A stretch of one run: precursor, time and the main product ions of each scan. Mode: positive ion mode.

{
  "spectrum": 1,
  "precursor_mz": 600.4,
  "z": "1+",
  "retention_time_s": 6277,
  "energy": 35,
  "mz_values": [221.2,237.1,248.2,270.1,274.3,281.1,285.1,299.2,313.3,325.2,352.2,365.3,377.2,378.3,383.2,416.3,442.3,454.3,490.5,507.5,508.3,520.4,551.3,567.7,581.4,582.4,583.4,585.7],
  "intensity_values": [21.1,43.2,8.5,8.6,13.7,8.6,9.9,11.3,10.6,18.4,63.4,15.0,12.4,10.5,8.3,8.5,8.3,9.7,13.8,55.4,95.7,100.0,9.0,16.0,14.9,93.2,10.2,8.6]
}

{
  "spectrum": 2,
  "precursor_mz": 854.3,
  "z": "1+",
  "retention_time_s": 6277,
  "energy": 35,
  "mz_values": [262.9,287.5,349.5,431.3,517.0,522.7,531.3,539.4,549.4,600.6,621.4,651.2,653.5,663.1,686.4,710.7,748.7,754.8,768.1,772.3,786.2,804.4,807.7,808.7,816.4,819.1,822.2,835.8],
  "intensity_values": [35.0,20.1,23.3,22.6,21.7,20.1,28.9,35.6,31.0,38.9,35.0,29.6,31.8,40.2,28.7,20.8,23.3,23.4,81.5,28.8,25.3,43.2,34.8,25.0,24.3,42.7,28.0,100.0]
}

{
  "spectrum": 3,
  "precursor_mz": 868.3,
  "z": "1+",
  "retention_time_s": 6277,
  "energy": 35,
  "mz_values": [265.3,267.1,269.0,281.1,282.1,283.1,285.2,327.1,342.0,343.0,344.2,355.2,356.0,357.1,358.1,359.2,372.8,429.8,431.1,432.9,445.6,446.8,504.3,505.1,506.9,520.8,817.4,818.2],
  "intensity_values": [18.5,21.0,16.3,18.9,30.1,32.7,15.2,16.9,29.6,19.7,14.7,39.5,28.1,100.0,12.5,20.3,19.2,14.6,20.6,22.3,27.4,28.9,20.5,20.7,27.1,12.6,25.1,12.7]
}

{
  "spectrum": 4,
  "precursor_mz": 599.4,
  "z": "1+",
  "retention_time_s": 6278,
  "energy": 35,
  "mz_values": [203.3,207.0,209.0,221.1,239.2,247.0,249.1,259.3,281.2,284.5,329.2,345.7,364.1,373.3,377.3,391.3,415.3,423.4,441.2,489.4,493.3,507.4,550.2,563.6,567.3,568.3,581.5,582.2],
  "intensity_values": [2.7,5.3,8.7,15.3,2.8,4.4,4.0,2.9,5.1,3.1,2.7,2.8,7.2,5.7,4.4,4.3,3.3,4.3,10.3,5.2,3.2,100.0,2.6,7.7,5.3,2.6,52.4,3.1]
}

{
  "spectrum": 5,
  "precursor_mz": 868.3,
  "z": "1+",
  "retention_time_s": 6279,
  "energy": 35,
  "mz_values": [252.9,267.0,281.1,282.1,283.1,284.1,328.9,341.1,342.1,343.1,355.1,356.2,357.1,358.1,359.1,362.0,371.1,372.2,373.0,430.1,430.9,431.9,446.3,447.0,504.9,675.3,817.8,818.6],
  "intensity_values": [22.2,20.5,23.0,35.4,59.3,29.0,22.3,28.0,22.9,28.1,55.7,62.9,100.0,31.2,25.4,14.7,36.7,19.2,30.8,18.7,26.6,21.7,14.4,38.1,15.9,15.0,37.6,50.1]
}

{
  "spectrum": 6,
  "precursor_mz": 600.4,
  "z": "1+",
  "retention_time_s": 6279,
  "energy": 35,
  "mz_values": [208.3,209.1,221.1,237.2,248.2,259.1,286.1,287.3,325.2,329.2,352.2,377.3,378.4,399.4,441.5,463.4,488.7,490.2,494.5,502.3,507.5,508.4,520.4,551.0,564.4,581.5,582.4,585.4],
  "intensity_values": [15.5,17.6,32.2,26.1,16.0,13.5,18.3,11.8,24.1,10.6,85.0,14.5,13.8,14.4,13.0,12.1,14.8,20.0,15.4,13.3,67.3,100.0,86.6,33.8,14.5,22.6,99.3,22.5]
}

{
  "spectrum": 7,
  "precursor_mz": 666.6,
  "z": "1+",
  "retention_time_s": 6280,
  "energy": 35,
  "mz_values": [191.2,213.2,283.3,309.4,318.3,330.2,358.2,384.1,386.9,412.0,465.4,489.1,516.2,553.6,557.4,565.6,581.5,585.5,599.4,603.3,610.4,617.4,622.6,631.3,634.6,635.4,648.5,649.5],
  "intensity_values": [6.8,6.4,20.0,7.6,8.9,9.7,9.3,6.8,8.4,7.9,6.7,8.0,12.2,11.2,9.4,8.8,7.7,16.7,47.9,34.4,26.4,100.0,6.1,22.4,16.5,57.3,39.5,19.7]
}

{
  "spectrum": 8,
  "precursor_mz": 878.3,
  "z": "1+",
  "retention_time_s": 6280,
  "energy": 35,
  "mz_values": [303.2,327.2,361.4,424.4,445.2,471.1,472.5,574.4,645.2,651.5,669.7,712.6,747.5,770.7,788.9,796.6,801.8,815.0,819.8,828.4,831.6,833.4,842.0,846.0,846.9,859.5,860.7,878.6],
  "intensity_values": [12.7,13.1,14.8,14.6,18.8,18.2,13.4,22.0,17.7,13.9,14.2,23.6,16.0,15.2,12.4,18.9,21.8,62.7,12.9,29.6,20.7,15.9,37.2,26.7,31.0,12.3,31.7,100.0]
}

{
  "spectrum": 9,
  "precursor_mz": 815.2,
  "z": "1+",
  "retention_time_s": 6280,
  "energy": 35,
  "mz_values": [249.3,268.2,305.0,309.3,313.3,401.7,431.7,438.1,457.4,467.2,477.3,523.5,553.5,591.5,593.2,613.7,653.2,662.8,667.7,718.0,745.4,747.5,753.6,756.7,765.2,783.4,797.1,797.9],
  "intensity_values": [22.4,21.8,25.3,20.3,69.9,21.5,23.0,26.8,29.8,40.1,26.9,31.7,30.7,30.6,48.1,26.1,34.4,34.8,45.0,24.8,20.5,100.0,48.1,29.8,67.6,44.6,59.4,23.6]
}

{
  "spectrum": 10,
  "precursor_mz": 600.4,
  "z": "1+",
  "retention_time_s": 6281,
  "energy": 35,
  "mz_values": [195.1,221.1,222.3,233.2,237.1,248.1,261.2,270.3,274.0,281.3,286.3,313.3,325.2,352.2,360.1,389.7,392.2,401.8,463.4,502.5,507.2,508.4,520.2,551.1,568.5,569.3,582.3,585.7],
  "intensity_values": [8.4,32.5,9.5,12.3,19.8,13.6,12.7,9.5,13.1,11.6,11.3,9.8,12.9,39.5,8.6,8.2,9.0,8.8,9.5,13.3,40.4,91.4,100.0,15.0,11.2,10.2,73.6,8.5]
}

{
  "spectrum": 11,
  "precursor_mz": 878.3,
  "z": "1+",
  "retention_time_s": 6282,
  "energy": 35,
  "mz_values": [296.7,311.5,341.0,371.2,384.3,391.2,397.5,420.2,441.5,448.1,503.6,689.4,732.9,754.7,766.6,779.1,786.4,787.4,791.5,803.8,810.3,817.4,820.0,824.4,828.5,848.8,859.7,860.7],
  "intensity_values": [19.2,18.8,35.6,16.1,20.6,17.9,35.1,16.2,32.2,23.3,30.4,30.6,31.8,15.2,17.9,24.8,23.5,22.3,16.1,16.2,100.0,80.5,30.7,19.7,73.8,15.2,84.9,55.3]
}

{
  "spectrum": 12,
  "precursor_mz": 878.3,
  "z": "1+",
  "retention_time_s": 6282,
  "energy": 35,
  "mz_values": [267.0,371.3,372.1,475.5,493.5,507.4,509.6,529.2,575.3,605.3,679.5,705.5,716.6,743.0,747.2,765.5,775.4,793.6,797.4,799.4,810.9,811.8,818.7,829.3,833.6,843.1,860.6,861.4],
  "intensity_values": [95.3,49.5,29.6,89.9,38.3,32.5,36.4,51.7,31.5,30.3,34.7,53.6,32.8,77.6,75.3,33.4,33.2,58.7,47.1,45.9,33.5,59.6,38.0,100.0,64.8,89.1,50.2,45.7]
}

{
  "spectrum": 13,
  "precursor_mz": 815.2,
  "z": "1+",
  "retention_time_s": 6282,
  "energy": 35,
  "mz_values": [249.2,325.2,338.2,371.1,409.3,423.6,469.1,473.3,482.9,492.4,516.5,525.1,531.2,535.7,555.6,604.4,607.6,670.5,698.6,713.8,743.2,754.7,755.4,757.5,768.6,770.9,796.7,797.8],
  "intensity_values": [13.3,8.4,9.8,16.4,10.3,8.4,9.1,12.2,8.0,10.1,15.4,19.0,8.0,13.2,15.8,15.8,10.1,9.8,14.4,8.4,10.8,22.3,14.7,8.7,17.2,31.5,100.0,9.3]
}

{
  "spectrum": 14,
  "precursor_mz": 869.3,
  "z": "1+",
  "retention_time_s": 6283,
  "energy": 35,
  "mz_values": [265.1,266.9,268.0,283.1,284.3,342.1,343.1,345.1,355.1,356.3,357.1,358.1,359.1,370.9,373.1,374.0,375.1,430.0,432.0,446.1,582.4,615.2,745.1,765.6,815.8,819.3,850.9,851.7],
  "intensity_values": [12.7,32.9,18.2,39.6,22.1,26.2,32.9,13.2,53.6,20.0,100.0,47.2,15.4,11.9,27.2,11.5,29.7,12.7,26.1,41.7,19.4,13.3,13.9,23.5,14.4,37.0,12.7,18.3]
}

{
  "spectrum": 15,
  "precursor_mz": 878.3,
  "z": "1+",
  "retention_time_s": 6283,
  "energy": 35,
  "mz_values": [264.6,308.8,309.5,318.2,381.4,393.5,429.2,449.1,531.2,631.6,658.2,688.6,695.2,703.7,716.3,719.6,774.9,787.6,793.0,795.1,796.7,797.4,806.5,810.7,828.4,846.7,859.2,860.7],
  "intensity_values": [27.5,51.6,27.5,36.2,26.5,28.3,74.1,56.3,69.7,40.4,39.9,30.7,27.2,100.0,47.2,45.9,39.4,27.2,78.3,30.0,39.6,37.1,32.8,66.5,31.4,58.0,29.9,66.2]
}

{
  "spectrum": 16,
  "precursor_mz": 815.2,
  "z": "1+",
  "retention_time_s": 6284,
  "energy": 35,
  "mz_values": [259.2,352.1,360.2,369.0,389.4,443.5,482.3,490.3,491.5,543.6,566.5,587.6,600.2,609.5,615.6,653.6,663.1,684.6,695.4,709.6,726.9,741.7,753.5,755.7,778.8,783.3,796.8,797.6],
  "intensity_values": [14.8,12.8,10.7,16.2,11.5,11.0,12.8,23.4,15.8,23.4,10.9,15.3,10.2,15.3,14.1,15.0,14.9,15.4,24.8,11.5,17.3,11.5,40.0,10.4,20.0,40.6,100.0,14.5]
}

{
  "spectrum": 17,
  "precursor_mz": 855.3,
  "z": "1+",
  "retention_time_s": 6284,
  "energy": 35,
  "mz_values": [271.2,310.2,323.2,417.7,433.6,455.5,479.5,493.5,517.6,587.6,601.6,655.6,709.2,715.1,719.8,722.5,747.2,751.4,759.7,763.1,767.7,772.3,773.1,781.0,787.6,793.2,836.8,837.7],
  "intensity_values": [31.2,40.3,40.2,59.3,33.6,33.7,33.7,54.4,34.6,37.1,64.9,28.6,30.3,100.0,29.0,40.5,37.1,38.4,70.5,38.3,47.4,69.7,53.2,45.9,50.8,42.9,51.7,49.6]
}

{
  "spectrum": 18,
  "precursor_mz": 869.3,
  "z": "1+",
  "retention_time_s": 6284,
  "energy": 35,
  "mz_values": [269.0,281.3,282.3,283.1,284.2,299.0,343.1,356.1,357.0,358.0,359.3,372.0,373.9,431.4,447.9,449.0,503.5,507.0,527.4,621.2,649.5,765.7,795.5,807.5,818.6,819.6,825.4,850.5],
  "intensity_values": [48.2,56.1,58.8,60.6,34.7,54.6,52.2,85.0,77.7,43.5,67.0,100.0,95.9,50.7,40.4,62.2,40.8,46.2,40.9,43.2,40.5,44.8,34.8,56.3,38.3,88.6,42.2,36.0]
}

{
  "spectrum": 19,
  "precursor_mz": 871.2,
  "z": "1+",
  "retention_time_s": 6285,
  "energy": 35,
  "mz_values": [251.0,267.0,293.5,313.0,351.4,355.3,358.3,359.1,359.9,379.1,436.5,507.2,546.4,570.5,572.3,611.1,651.4,692.5,743.0,797.2,801.6,803.3,809.8,810.8,812.8,821.2,853.9,870.9],
  "intensity_values": [42.1,35.3,47.4,53.0,44.8,100.0,45.5,59.6,55.7,38.7,40.9,44.0,45.5,46.6,42.0,40.6,41.9,66.7,35.4,51.6,97.7,61.8,31.9,39.5,45.1,39.7,35.4,40.9]
}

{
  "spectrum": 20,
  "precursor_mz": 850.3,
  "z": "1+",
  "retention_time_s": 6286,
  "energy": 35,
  "mz_values": [267.1,325.3,340.7,355.1,370.7,423.5,445.0,502.9,531.6,546.4,547.5,592.9,638.0,675.4,679.6,703.3,744.5,750.8,759.6,771.1,783.6,789.5,790.9,796.8,797.7,831.5,832.6,850.5],
  "intensity_values": [19.5,36.3,41.8,100.0,50.3,20.3,13.2,39.3,13.8,18.1,34.9,13.6,14.5,35.0,15.7,14.9,22.1,29.4,14.7,20.7,14.7,22.9,20.3,13.7,13.2,26.1,29.7,17.7]
}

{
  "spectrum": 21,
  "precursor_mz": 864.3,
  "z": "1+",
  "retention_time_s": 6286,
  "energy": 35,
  "mz_values": [249.0,251.0,265.1,267.1,281.0,296.8,298.5,325.0,327.0,341.1,355.1,358.6,371.0,415.1,429.1,445.0,503.0,518.6,519.2,576.6,814.0,814.7,829.8],
  "intensity_values": [4.8,8.5,3.3,35.3,48.2,5.4,6.8,14.3,3.6,35.1,100.0,2.6,33.6,4.3,36.9,29.2,14.1,5.3,3.0,5.4,6.8,7.5,2.0]
}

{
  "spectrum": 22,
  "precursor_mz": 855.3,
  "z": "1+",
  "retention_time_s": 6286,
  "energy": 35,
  "mz_values": [283.1,332.2,379.3,443.7,514.6,523.5,537.1,541.0,551.6,605.6,608.6,615.6,631.5,645.2,681.5,689.8,709.3,714.5,737.5,742.1,749.7,767.8,775.6,787.3,796.9,797.8,805.3,837.0],
  "intensity_values": [84.3,50.8,57.7,37.3,66.7,30.2,51.0,37.5,57.9,29.1,62.5,72.1,66.0,63.0,41.6,41.7,31.3,48.0,32.2,29.3,31.3,31.2,30.4,35.0,74.0,63.0,53.8,100.0]
}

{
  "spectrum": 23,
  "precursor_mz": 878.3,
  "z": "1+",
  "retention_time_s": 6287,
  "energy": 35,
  "mz_values": [355.1,485.3,487.4,502.2,506.9,531.7,536.3,579.7,583.4,595.3,691.5,701.1,707.6,759.2,787.7,793.9,802.0,805.1,811.0,811.8,816.6,819.7,820.6,829.6,834.7,843.5,861.3,878.6],
  "intensity_values": [26.8,15.7,16.0,19.7,15.2,15.3,22.0,21.9,27.0,18.4,18.5,19.8,15.1,16.2,34.0,18.5,15.7,33.5,19.7,35.6,18.9,16.4,21.4,33.5,22.3,16.3,100.0,46.0]
}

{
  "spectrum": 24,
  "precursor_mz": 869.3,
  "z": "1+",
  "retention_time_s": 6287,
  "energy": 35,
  "mz_values": [267.1,281.2,285.3,296.1,326.9,343.3,344.2,355.0,356.1,356.9,358.0,359.2,371.1,372.8,373.8,430.3,431.1,435.2,439.7,506.0,506.9,563.5,707.5,780.0,780.7,801.6,805.4,851.6],
  "intensity_values": [43.1,28.3,28.1,35.7,37.1,25.3,30.7,100.0,52.1,55.6,66.3,30.6,27.6,51.8,27.4,46.0,36.4,27.5,22.9,22.9,40.0,25.5,29.6,20.9,46.0,28.5,22.6,25.0]
}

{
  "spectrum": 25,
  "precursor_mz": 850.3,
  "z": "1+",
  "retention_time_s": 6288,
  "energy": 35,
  "mz_values": [267.2,281.0,355.1,370.9,427.1,463.6,467.4,575.5,577.3,585.2,588.2,589.5,604.0,659.5,662.3,670.2,689.8,761.4,762.9,775.8,790.8,800.8,814.3,815.2,817.4,831.4,832.6,849.9],
  "intensity_values": [41.1,48.6,100.0,26.5,13.9,23.1,16.1,42.1,22.5,22.2,15.0,16.2,24.0,25.1,13.8,13.3,15.3,13.3,19.0,14.9,26.3,28.3,25.0,30.4,26.4,78.3,66.4,24.0]
}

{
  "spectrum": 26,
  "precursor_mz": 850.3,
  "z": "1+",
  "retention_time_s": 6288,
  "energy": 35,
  "mz_values": [266.8,281.1,355.2,356.1,429.2,446.2,592.7,603.7,604.5,659.3,661.7,674.4,680.6,689.9,747.6,749.8,756.9,766.1,791.1,792.8,801.5,805.7,807.5,815.3,817.0,819.7,829.2,832.9],
  "intensity_values": [16.3,35.2,69.5,52.0,21.2,50.3,16.1,15.8,17.2,20.9,30.3,18.3,14.7,25.5,17.4,22.4,17.4,15.2,21.9,17.0,50.2,25.8,16.0,100.0,22.0,30.0,25.0,32.1]
}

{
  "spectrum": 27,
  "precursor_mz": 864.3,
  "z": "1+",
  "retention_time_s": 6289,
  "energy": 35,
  "mz_values": [249.1,250.9,265.0,267.0,281.0,296.9,298.7,325.1,326.9,340.9,355.1,370.9,415.0,429.0,445.0,503.0,518.9,576.4,592.3,706.6,804.6,805.7,814.4,815.3,863.9],
  "intensity_values": [6.8,7.5,6.6,23.1,45.7,8.0,5.3,6.2,2.5,20.9,100.0,42.8,3.9,31.4,47.3,11.4,4.7,2.7,4.9,2.1,3.4,3.0,6.6,3.5,6.7]
}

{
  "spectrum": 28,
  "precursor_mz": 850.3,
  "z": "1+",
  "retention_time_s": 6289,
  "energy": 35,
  "mz_values": [281.1,283.1,343.0,351.4,354.8,356.1,357.1,358.4,373.1,382.2,382.9,447.0,459.2,505.0,549.6,681.6,754.8,770.1,774.4,777.3,778.6,784.5,805.3,807.7,815.6,818.5,824.1,833.5],
  "intensity_values": [100.0,56.3,64.3,32.3,76.2,65.9,48.6,84.7,44.4,61.2,35.7,54.4,33.2,34.9,48.8,38.8,35.5,39.6,30.2,36.1,88.9,37.1,51.4,47.9,42.2,49.6,36.4,98.0]
}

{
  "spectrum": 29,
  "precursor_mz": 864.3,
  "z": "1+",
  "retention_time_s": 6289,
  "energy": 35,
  "mz_values": [248.9,251.0,265.1,266.9,267.9,281.0,282.0,297.0,325.0,327.1,341.0,342.1,355.1,356.1,358.7,370.9,372.0,415.1,429.0,430.1,444.9,445.9,502.9,503.8,518.8,576.6,814.3,815.1],
  "intensity_values": [5.6,9.9,7.2,26.3,5.2,45.4,6.1,4.3,10.1,4.2,27.1,4.2,100.0,20.7,4.3,43.2,7.5,6.7,30.7,8.2,33.2,9.0,15.5,5.6,7.6,3.3,7.8,4.7]
}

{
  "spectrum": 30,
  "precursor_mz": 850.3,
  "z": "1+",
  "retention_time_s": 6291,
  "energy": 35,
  "mz_values": [255.1,281.1,355.1,361.3,371.1,401.7,429.1,445.0,502.9,503.6,589.4,617.8,622.3,626.5,699.6,701.7,749.6,772.7,777.6,789.3,805.4,814.8,818.4,831.1,831.8,832.7,849.9,850.6],
  "intensity_values": [40.2,43.7,76.5,27.2,29.0,27.0,27.5,51.1,52.2,31.9,18.9,24.7,28.7,21.8,21.5,21.4,48.6,24.1,17.0,64.3,16.8,57.7,22.9,45.2,80.8,100.0,79.8,24.1]
}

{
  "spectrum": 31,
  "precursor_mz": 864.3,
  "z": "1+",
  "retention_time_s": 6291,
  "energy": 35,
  "mz_values": [249.2,251.0,265.1,267.0,269.1,281.0,285.0,296.9,298.7,325.1,327.1,341.1,355.1,358.3,371.0,415.2,429.1,445.0,502.9,518.9,576.4,591.5,796.9,814.3,815.0,845.8,864.6],
  "intensity_values": [2.6,10.5,7.3,31.4,4.8,50.0,4.9,5.8,4.6,16.2,3.4,31.7,100.0,3.0,36.7,2.1,42.3,22.7,21.5,5.1,3.1,2.2,2.1,7.1,6.7,2.2,2.3]
}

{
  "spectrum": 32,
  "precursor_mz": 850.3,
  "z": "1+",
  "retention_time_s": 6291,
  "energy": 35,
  "mz_values": [248.9,267.0,281.0,282.1,295.4,341.2,355.1,356.1,370.6,415.0,430.2,445.9,481.3,504.0,516.4,545.6,665.9,718.7,741.4,755.3,765.9,783.3,801.5,806.7,815.2,815.9,833.5,850.6],
  "intensity_values": [14.4,34.0,16.2,12.3,9.2,10.2,100.0,39.8,9.7,12.6,14.0,17.0,8.4,11.0,9.6,11.4,13.7,9.6,10.6,14.1,9.6,11.6,41.3,9.3,46.9,24.1,27.2,17.0]
}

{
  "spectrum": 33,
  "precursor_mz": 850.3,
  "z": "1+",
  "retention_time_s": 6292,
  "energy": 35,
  "mz_values": [249.1,251.0,281.0,282.9,292.9,298.8,345.4,346.9,355.1,357.1,371.4,372.0,423.3,433.2,446.8,611.2,649.3,764.6,784.6,791.7,802.6,807.8,815.3,816.3,817.0,821.8,833.6,834.4],
  "intensity_values": [46.6,16.4,17.4,20.3,15.8,30.6,23.5,22.6,38.8,88.3,39.0,23.6,32.3,15.3,40.1,15.4,19.0,16.8,47.5,40.3,28.0,51.7,25.6,100.0,23.9,22.6,36.7,20.9]
}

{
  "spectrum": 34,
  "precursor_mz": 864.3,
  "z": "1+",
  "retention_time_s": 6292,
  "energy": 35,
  "mz_values": [249.0,250.9,265.0,267.1,268.0,281.1,282.1,297.0,298.4,325.0,326.0,341.0,342.0,355.0,356.0,370.9,371.9,414.8,429.0,430.0,444.9,446.0,503.0,518.9,576.8,814.0,814.7,815.6],
  "intensity_values": [3.4,7.8,6.4,23.8,2.7,44.1,5.9,7.0,2.8,7.6,3.0,27.3,7.1,100.0,25.9,43.1,7.8,3.1,32.4,6.9,30.5,6.7,20.1,8.0,3.8,4.0,8.0,2.5]
}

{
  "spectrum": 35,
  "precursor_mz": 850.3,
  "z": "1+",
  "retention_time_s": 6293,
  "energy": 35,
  "mz_values": [268.9,281.0,299.7,322.9,325.1,339.1,355.1,429.1,444.9,446.1,575.8,580.4,599.4,691.4,701.2,751.4,761.2,765.2,767.4,783.2,787.3,801.6,803.4,807.3,810.4,815.5,819.6,832.2],
  "intensity_values": [23.0,71.1,34.3,16.7,20.1,26.8,68.8,24.5,27.6,52.4,16.7,23.6,20.2,24.5,22.4,22.9,35.9,38.1,26.3,32.1,36.6,100.0,25.2,20.2,22.3,37.9,46.3,34.4]
}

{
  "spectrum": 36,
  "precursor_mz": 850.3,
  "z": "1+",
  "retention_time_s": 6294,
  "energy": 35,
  "mz_values": [252.1,268.8,283.2,320.3,351.4,354.9,356.4,357.1,371.0,409.2,429.0,465.6,520.5,577.5,603.3,627.2,673.8,685.0,692.5,706.4,745.5,771.6,793.8,805.5,815.7,816.7,833.5,835.2],
  "intensity_values": [19.1,20.2,18.2,24.2,25.0,45.8,35.4,18.7,28.2,22.5,21.5,22.6,25.8,22.4,44.8,19.1,25.4,18.3,19.5,19.6,23.9,18.4,18.4,24.3,25.2,66.0,100.0,47.3]
}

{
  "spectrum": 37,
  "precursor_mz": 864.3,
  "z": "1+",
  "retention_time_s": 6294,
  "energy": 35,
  "mz_values": [249.0,251.0,265.0,267.0,267.9,281.1,282.1,296.9,325.1,326.1,327.0,341.0,342.0,355.0,356.0,370.9,372.2,415.0,429.0,430.1,444.9,446.0,502.9,503.9,518.9,576.7,814.5,815.5],
  "intensity_values": [4.4,7.7,4.3,30.2,3.0,44.3,5.0,5.9,8.3,3.5,3.6,27.6,5.1,100.0,17.2,35.5,4.4,2.7,29.9,4.2,32.9,7.3,15.0,3.4,6.2,3.8,12.7,3.4]
}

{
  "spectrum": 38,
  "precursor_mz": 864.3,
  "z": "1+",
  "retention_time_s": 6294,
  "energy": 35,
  "mz_values": [250.9,267.0,268.1,269.0,281.0,282.1,283.1,325.0,326.9,341.0,342.0,343.1,355.1,356.0,357.1,371.0,372.0,372.9,429.0,430.0,430.9,445.0,445.9,446.9,502.9,503.9,504.9,815.9],
  "intensity_values": [7.5,32.6,10.7,6.1,40.6,24.7,10.7,11.4,6.3,18.0,10.5,7.8,100.0,74.5,21.3,30.7,18.0,5.7,22.6,25.4,12.3,29.1,20.2,8.6,13.7,13.9,9.5,7.3]
}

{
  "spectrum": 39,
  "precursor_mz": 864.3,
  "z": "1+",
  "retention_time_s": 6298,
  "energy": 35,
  "mz_values": [251.0,267.0,268.0,269.0,281.1,282.0,296.9,325.0,326.1,341.0,341.9,355.0,356.0,357.0,370.9,372.0,373.0,428.9,430.0,431.1,444.9,446.0,447.0,502.8,503.9,519.8,815.7,816.7],
  "intensity_values": [10.1,29.5,18.3,13.0,46.9,27.2,8.4,6.9,9.5,35.1,22.4,100.0,70.5,29.0,42.0,31.9,9.7,20.0,22.8,12.3,35.5,18.3,16.3,6.4,13.1,8.4,17.6,7.8]
}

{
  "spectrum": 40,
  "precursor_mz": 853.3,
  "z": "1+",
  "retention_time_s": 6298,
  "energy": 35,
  "mz_values": [277.2,281.1,327.3,354.9,357.2,373.1,374.2,405.4,435.6,489.8,521.1,541.3,551.2,583.2,623.3,641.7,654.5,675.1,680.8,721.2,725.4,741.4,753.1,757.0,767.1,803.5,817.2,834.9],
  "intensity_values": [28.1,39.9,30.4,61.2,80.4,42.6,30.7,54.5,26.4,66.4,26.4,30.4,59.0,34.4,39.2,28.5,33.5,59.6,36.7,39.3,38.3,41.6,48.4,29.0,76.2,95.0,100.0,41.6]
}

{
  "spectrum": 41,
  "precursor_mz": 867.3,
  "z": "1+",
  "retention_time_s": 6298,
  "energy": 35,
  "mz_values": [250.9,267.0,268.0,269.0,281.1,282.2,283.1,326.0,341.0,342.2,343.1,355.0,356.0,357.0,358.1,371.0,372.1,373.0,374.0,428.9,430.2,431.2,432.1,444.9,447.9,504.0,505.1,817.6],
  "intensity_values": [11.7,38.0,16.4,23.7,48.2,48.3,23.6,15.0,20.8,24.3,29.4,100.0,75.8,80.5,39.3,38.6,22.7,21.3,12.5,13.2,28.9,29.8,12.5,18.7,14.6,25.1,18.3,41.4]
}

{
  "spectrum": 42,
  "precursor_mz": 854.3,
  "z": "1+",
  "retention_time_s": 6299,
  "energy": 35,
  "mz_values": [269.2,319.0,357.0,360.1,430.2,433.2,445.2,449.1,493.4,513.3,517.5,579.2,595.3,656.5,658.6,668.6,696.0,752.4,753.5,755.7,769.4,786.4,796.2,811.6,819.0,821.7,835.4,836.8],
  "intensity_values": [24.0,17.6,26.0,30.7,20.4,24.7,26.2,16.1,30.1,43.6,16.3,27.2,27.2,19.1,33.6,23.2,31.2,19.4,23.1,16.4,23.6,20.5,28.7,40.6,100.0,24.1,40.2,29.7]
}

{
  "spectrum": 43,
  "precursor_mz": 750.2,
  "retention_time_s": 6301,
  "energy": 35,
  "mz_values": [257.6,297.1,441.1,459.5,690.2],
  "intensity_values": [56.9,100.0,60.3,65.0,95.3]
}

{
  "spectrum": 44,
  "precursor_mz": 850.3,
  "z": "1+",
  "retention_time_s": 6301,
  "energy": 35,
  "mz_values": [265.9,267.0,267.9,281.1,282.4,297.0,340.7,355.2,356.2,815.3],
  "intensity_values": [25.4,43.2,50.8,39.5,47.8,35.2,65.7,56.9,90.6,100.0]
}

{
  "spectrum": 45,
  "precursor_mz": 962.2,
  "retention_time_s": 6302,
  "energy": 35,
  "mz_values": [578.3,915.8],
  "intensity_values": [100.0,90.0]
}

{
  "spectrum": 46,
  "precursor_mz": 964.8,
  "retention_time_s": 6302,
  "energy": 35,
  "mz_values": [678.2,910.3,928.4],
  "intensity_values": [74.0,100.0,67.5]
}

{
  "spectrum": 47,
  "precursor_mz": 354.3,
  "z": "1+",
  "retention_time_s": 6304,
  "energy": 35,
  "mz_values": [267.0,295.3,313.1,331.0],
  "intensity_values": [2.1,7.4,100.0,37.5]
}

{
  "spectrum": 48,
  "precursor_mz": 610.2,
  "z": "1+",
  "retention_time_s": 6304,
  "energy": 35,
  "mz_values": [221.0,267.1,281.0,284.9,296.2,355.1,370.9,399.5,428.7,508.4,576.7,593.4],
  "intensity_values": [2.7,18.9,6.3,4.1,2.5,100.0,7.2,2.1,2.6,2.2,2.3,2.7]
}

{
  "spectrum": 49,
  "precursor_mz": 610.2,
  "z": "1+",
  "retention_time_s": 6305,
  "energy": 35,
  "mz_values": [207.6,221.0,222.0,251.1,267.0,268.0,281.1,282.2,285.9,299.4,318.6,345.1,355.0,356.1,416.0,484.3,517.0,529.5,539.5,564.6,575.0,578.1,587.7,592.2,593.1,594.1,596.2,603.1],
  "intensity_values": [6.0,6.8,4.7,12.2,36.8,31.0,15.8,8.4,4.7,13.7,4.6,4.5,51.1,100.0,6.0,6.9,6.2,5.6,8.2,15.5,3.9,7.2,4.8,5.3,38.8,11.2,7.8,8.5]
}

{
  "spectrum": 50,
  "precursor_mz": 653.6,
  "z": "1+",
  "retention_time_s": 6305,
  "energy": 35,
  "mz_values": [201.0,345.5,401.2,407.4,471.9,497.5,537.0,539.5,548.9,556.9,564.7,582.6,597.5,608.2,608.8,612.3,623.4,625.4,629.0,630.1,632.7,635.3,637.0,640.6,641.7,643.9,649.4,650.8],
  "intensity_values": [23.0,15.3,53.0,16.3,14.2,20.3,20.1,28.4,25.7,29.8,27.7,36.3,19.1,25.5,30.2,100.0,16.2,55.6,42.7,52.8,26.0,75.8,35.9,43.7,41.7,23.3,85.1,15.1]
}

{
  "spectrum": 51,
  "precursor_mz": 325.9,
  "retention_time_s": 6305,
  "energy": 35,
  "mz_values": [186.3,212.1,213.2,268.2,269.1,270.2,284.3,284.9,297.2,303.0,305.2,307.2,308.4],
  "intensity_values": [2.3,3.4,2.6,27.5,100.0,12.0,7.6,46.7,2.4,2.4,4.8,2.0,4.8]
}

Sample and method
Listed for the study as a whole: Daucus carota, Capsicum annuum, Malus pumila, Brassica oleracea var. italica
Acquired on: LTQ-FT (Thermo Fisher Scientific)
This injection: organism: Cucurbita maxima; isolate: KDRI2022_SE62_KP014; tissue: fruit
Project: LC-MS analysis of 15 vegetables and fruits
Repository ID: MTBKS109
